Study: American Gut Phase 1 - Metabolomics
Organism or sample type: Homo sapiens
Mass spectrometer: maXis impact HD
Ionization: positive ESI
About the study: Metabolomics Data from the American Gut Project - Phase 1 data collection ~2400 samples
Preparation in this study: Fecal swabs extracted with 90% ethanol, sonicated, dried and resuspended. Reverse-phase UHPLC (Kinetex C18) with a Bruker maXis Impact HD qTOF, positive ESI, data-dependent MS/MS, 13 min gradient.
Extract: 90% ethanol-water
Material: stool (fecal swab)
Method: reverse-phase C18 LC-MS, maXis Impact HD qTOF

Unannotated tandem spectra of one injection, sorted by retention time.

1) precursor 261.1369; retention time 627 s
m/z 90.9786[20.8] 104.9860[17.5] 146.0601[28.6] 147.0551[16.2] 162.0507[14.3] 175.0636[100.0] 176.0604[18.8] 188.0690[27.3].

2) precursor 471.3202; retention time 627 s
m/z 113.0562[24.4] 187.0357[20.0] 199.0713[28.9] 233.1802[52.2] 320.2256[27.8] 321.1615[31.1] 430.9722[32.2] 465.5213[26.7] 468.2671[36.7] 469.1973[22.2] 469.2464[24.4] 469.3079[100.0] 469.3974[21.1].

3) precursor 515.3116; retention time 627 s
m/z 86.0313[70.2] 162.0560[46.8] 208.0983[61.7] 256.2528[51.0] 282.2854[53.2] 283.0289[55.3] 336.3087[34.0] 411.2736[44.7] 469.3103[100.0] 512.3683[40.4] 512.5057[93.6] 513.3734[53.2] 513.4092[53.2].

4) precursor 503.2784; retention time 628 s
m/z 147.0691[3.6] 198.0831[2.6] 201.0845[2.4] 265.2473[2.5] 298.1712[2.2] 340.2628[2.6] 353.2289[4.3] 367.2038[2.2] 399.2307[2.9] 437.1862[3.0] 438.4612[3.5] 457.2750[12.5] 458.2796[3.9] 477.5200[2.9] 498.5807[2.4] 500.3661[8.3] 500.4603[3.9] 500.5277[2.4] 501.3099[12.9] 503.2834[100.0].

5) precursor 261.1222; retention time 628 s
m/z 130.0674[38.7] 146.0592[41.9] 175.0619[100.0] 188.0675[35.5].

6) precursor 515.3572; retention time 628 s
m/z 276.1343[4.1] 283.2589[9.2] 311.2295[3.2] 331.0804[4.3] 385.2021[3.2] 411.2749[6.0] 439.8286[3.6] 446.1089[4.1] 460.3281[3.9] 468.3594[4.9] 469.1770[4.3] 470.3161[6.5] 493.4836[5.8] 515.3561[100.0].

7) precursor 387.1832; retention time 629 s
m/z 100.0727[19.6] 174.1224[21.1] 295.1858[24.8] 336.3387[26.3] 368.3883[15.0] 384.8546[13.5] 385.2597[100.0].

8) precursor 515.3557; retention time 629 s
m/z 130.0574[7.0] 177.1208[11.4] 252.2704[4.6] 257.2508[7.9] 283.2596[4.0] 290.2828[6.8] 347.1710[4.2] 379.4545[8.8] 431.3385[5.3] 468.3348[5.3] 469.3088[4.8] 470.3058[4.0] 512.5017[9.4] 513.2465[6.6] 513.3362[10.5] 513.5073[17.8] 515.3510[100.0].

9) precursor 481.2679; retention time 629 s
m/z 80.9463[7.6] 124.9346[8.0] 191.1426[7.6] 227.1953[5.4] 284.2959[9.2] 311.1393[13.7] 311.2974[9.2] 462.4107[7.0] 467.2448[6.1] 478.3190[6.1] 478.4229[6.4] 479.2478[8.0] 479.3254[100.0] 479.4164[5.1] 481.2657[85.4].

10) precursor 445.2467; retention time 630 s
m/z 99.0424[17.0] 208.1693[14.2] 270.1438[15.6] 283.2434[12.8] 345.1839[17.7] 399.2332[33.3] 400.2223[19.1] 401.2226[12.1] 402.9591[14.9] 404.4291[17.7] 407.1227[15.6] 442.3867[31.2] 443.1396[18.4] 443.3175[100.0].
